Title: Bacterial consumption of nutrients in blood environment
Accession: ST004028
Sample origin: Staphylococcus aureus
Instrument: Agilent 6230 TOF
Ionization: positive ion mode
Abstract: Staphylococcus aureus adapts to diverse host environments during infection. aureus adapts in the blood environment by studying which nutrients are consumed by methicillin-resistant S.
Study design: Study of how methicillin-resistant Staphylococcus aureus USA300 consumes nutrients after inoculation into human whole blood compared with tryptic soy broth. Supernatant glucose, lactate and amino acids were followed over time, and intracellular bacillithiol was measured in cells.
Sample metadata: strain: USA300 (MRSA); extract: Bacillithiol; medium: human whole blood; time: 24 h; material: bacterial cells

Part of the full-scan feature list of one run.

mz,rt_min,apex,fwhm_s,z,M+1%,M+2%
72.081,13.00,1.7e5,12,-,-,-
195.066,13.00,1.6e5,76,-,-,-
117.134,13.02,1.1e6,6,1,8,-
149.021,13.03,1.7e5,122,-,-,-
199.031,13.03,7.7e4,55,-,-,-
207.067,13.05,5.1e5,81,-,-,-
179.070,13.05,4.3e5,79,-,-,-
298.192,13.07,6.9e4,6,-,-,-
484.277,13.08,1.2e5,10,1,27,7
242.647,13.08,1.0e5,10,-,-,-
197.116,13.08,5.7e4,16,-,-,-
241.112,13.08,5.7e4,120,-,-,-
146.110,13.12,6.8e4,9,-,-,-
146.166,13.15,2.4e5,7,-,-,-
106.086,13.17,6.6e4,12,-,-,-
243.107,13.17,6.5e4,4,-,-,-
160.182,13.18,1.6e5,8,1,11,-
414.914,13.18,1.3e5,8,3,67,-
391.234,13.18,9.5e4,8,3,61,-
438.592,13.20,1.6e5,9,3,65,-
357.255,13.22,2.3e6,11,1,21,3
179.131,13.22,9.0e5,12,2,20,-
287.249,13.22,5.5e5,10,1,17,2
75.078,13.22,8.4e4,8,-,-,-
721.051,13.25,6.2e4,12,3,125,-
133.133,13.32,4.4e5,18,-,-,-
369.255,13.37,5.0e5,13,1,21,3
185.131,13.37,1.8e5,12,2,21,-
574.317,13.50,2.9e5,10,2,35,-
574.066,13.50,2.3e5,10,2,87,-
765.081,13.50,1.2e5,10,3,122,-
583.804,13.50,8.7e4,10,-,-,-
583.553,13.50,7.1e4,10,2,81,-
122.548,15.70,8.0e4,43,-,-,-
122.548,16.45,6.9e4,10,-,-,-
106.088,16.66,8.9e4,20,-,-,-
122.548,16.76,6.9e4,15,-,-,-
106.088,17.31,9.3e4,11,-,-,-
122.548,17.38,7.2e4,17,-,-,-
106.087,17.53,9.0e4,14,-,-,-
122.548,17.61,7.7e4,9,-,-,-
122.548,18.06,7.2e4,7,-,-,-
106.089,18.29,8.8e4,14,-,-,-
269.110,18.41,6.7e4,292,-,-,-
122.548,18.79,6.2e4,11,-,-,-
269.114,18.91,5.8e4,4,-,-,-
122.548,19.01,7.4e4,24,-,-,-
106.086,19.48,8.8e4,8,-,-,-
106.089,19.71,9.2e4,65,-,-,-
122.548,20.41,7.3e4,47,-,-,-
106.089,20.84,8.9e4,9,-,-,-
106.086,20.94,9.1e4,13,-,-,-
122.548,21.03,7.5e4,26,-,-,-
122.548,21.33,7.9e4,19,-,-,-
122.548,22.16,7.3e4,32,-,-,-
106.088,22.42,9.4e4,93,-,-,-
106.089,22.82,9.3e4,12,-,-,-
122.548,22.84,7.8e4,36,-,-,-
106.087,23.54,9.4e4,14,-,-,-
